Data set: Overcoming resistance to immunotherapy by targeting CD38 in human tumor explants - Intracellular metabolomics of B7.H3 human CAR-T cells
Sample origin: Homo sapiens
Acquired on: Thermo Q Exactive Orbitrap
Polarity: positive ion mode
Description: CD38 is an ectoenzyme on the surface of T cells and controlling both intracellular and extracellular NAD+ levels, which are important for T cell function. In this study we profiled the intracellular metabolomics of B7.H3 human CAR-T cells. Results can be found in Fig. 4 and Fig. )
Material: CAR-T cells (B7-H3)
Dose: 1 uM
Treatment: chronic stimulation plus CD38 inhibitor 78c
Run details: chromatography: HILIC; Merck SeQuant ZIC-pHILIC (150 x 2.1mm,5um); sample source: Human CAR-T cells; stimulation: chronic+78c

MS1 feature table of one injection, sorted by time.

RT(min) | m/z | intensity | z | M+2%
17.75 | 302.905 | 3.5e5 | - | -
17.75 | 292.877 | 3.0e5 | - | -
17.75 | 435.856 | 2.8e5 | - | -
17.75 | 421.871 | 2.1e5 | - | -
17.77 | 742.758 | 2.0e6 | - | -
17.77 | 234.930 | 1.6e6 | - | -
17.77 | 128.962 | 1.4e6 | - | -
17.77 | 274.925 | 1.2e6 | - | -
17.77 | 464.859 | 1.2e6 | - | -
17.77 | 571.852 | 1.1e6 | - | -
17.77 | 866.758 | 9.6e5 | - | -
17.77 | 729.794 | 8.2e5 | - | -
17.77 | 234.902 | 6.9e5 | - | -
17.77 | 721.779 | 6.0e5 | - | -
17.77 | 594.806 | 5.2e5 | - | -
17.77 | 781.305 | 5.1e5 | - | -
17.77 | 519.839 | 4.8e5 | - | -
17.77 | 784.737 | 4.5e5 | - | -
17.77 | 234.824 | 4.2e5 | - | -
17.77 | 248.931 | 4.2e5 | - | -
17.77 | 699.770 | 3.1e5 | - | -
17.77 | 70.753 | 3.0e5 | - | -
17.79 | 928.760 | 2.0e6 | - | -
17.79 | 811.804 | 1.4e6 | - | -
17.79 | 696.821 | 1.3e6 | - | -
17.79 | 954.686 | 1.0e6 | - | -
17.79 | 685.830 | 9.2e5 | - | -
17.79 | 656.803 | 8.7e5 | - | -
17.79 | 866.726 | 7.2e5 | - | -
17.79 | 888.741 | 4.9e5 | 1 | -
17.79 | 532.834 | 4.5e5 | - | -
17.79 | 504.851 | 3.7e5 | - | -
17.79 | 969.780 | 3.3e5 | - | -
17.79 | 70.754 | 3.1e5 | - | -
17.80 | 727.822 | 1.2e6 | - | -
17.80 | 425.868 | 1.1e6 | - | -
17.80 | 404.887 | 9.4e5 | - | -
17.80 | 740.785 | 8.8e5 | - | -
17.80 | 634.820 | 8.1e5 | - | -
17.80 | 426.869 | 7.8e5 | - | -
17.80 | 687.803 | 7.6e5 | - | -
17.80 | 771.785 | 7.3e5 | - | -
17.80 | 645.811 | 7.2e5 | - | -
17.80 | 813.776 | 7.0e5 | - | -
17.80 | 886.766 | 7.0e5 | - | -
17.80 | 711.757 | 6.9e5 | - | -
17.80 | 625.789 | 6.8e5 | - | -
17.80 | 603.821 | 6.4e5 | - | -
17.80 | 751.775 | 6.4e5 | - | -
17.80 | 466.843 | 5.9e5 | - | -
17.80 | 550.839 | 5.6e5 | - | -
17.80 | 674.839 | 5.6e5 | - | -
17.80 | 948.766 | 5.0e5 | - | -
17.80 | 885.797 | 4.9e5 | - | -
17.80 | 611.869 | 4.9e5 | - | -
17.80 | 718.834 | 4.0e5 | - | -
17.80 | 815.749 | 3.1e5 | - | -
17.80 | 792.296 | 2.9e5 | - | -
17.80 | 77.643 | 2.9e5 | - | -
17.80 | 77.642 | 2.6e5 | - | -
17.80 | 106.989 | 2.1e5 | - | -
17.82 | 707.812 | 1.4e6 | - | -
17.82 | 864.786 | 1.3e6 | - | -
17.82 | 612.839 | 1.1e6 | - | -
17.82 | 932.705 | 1.1e6 | - | -
17.82 | 665.822 | 1.0e6 | - | -
17.82 | 842.804 | 9.7e5 | - | -
17.82 | 910.723 | 9.4e5 | - | -
17.82 | 917.768 | 9.0e5 | - | -
17.82 | 605.794 | 8.9e5 | - | -
17.82 | 581.839 | 8.6e5 | - | -
17.82 | 870.703 | 7.9e5 | - | -
17.82 | 959.758 | 6.0e5 | - | -
17.82 | 317.916 | 5.0e5 | - | -
17.82 | 488.870 | 4.9e5 | - | -
17.82 | 897.758 | 4.8e5 | - | -
17.82 | 837.721 | 4.4e5 | - | -
17.82 | 583.811 | 4.3e5 | - | -
17.82 | 979.768 | 4.1e5 | - | -
17.82 | 865.287 | 4.0e5 | - | -
17.82 | 638.798 | 4.0e5 | - | -
17.82 | 357.909 | 3.7e5 | - | -
17.82 | 477.847 | 3.1e5 | - | -
17.82 | 73.196 | 2.7e5 | - | -
17.84 | 780.804 | 1.5e6 | - | -
17.84 | 833.786 | 1.4e6 | - | -
17.84 | 749.802 | 1.2e6 | - | -
17.84 | 358.918 | 1.1e6 | - | -
17.84 | 950.739 | 1.0e6 | - | -
17.84 | 643.839 | 1.0e6 | - | -
17.84 | 990.760 | 7.8e5 | - | -
17.84 | 667.794 | 7.3e5 | - | -
17.84 | 937.777 | 7.1e5 | - | -
17.84 | 292.921 | 7.1e5 | - | -
17.84 | 561.829 | 6.6e5 | - | -
17.84 | 102.974 | 6.6e5 | - | -
17.84 | 572.806 | 6.0e5 | - | -
17.84 | 572.852 | 5.7e5 | - | -
17.84 | 824.766 | 5.3e5 | - | -
17.84 | 601.848 | 5.2e5 | - | -
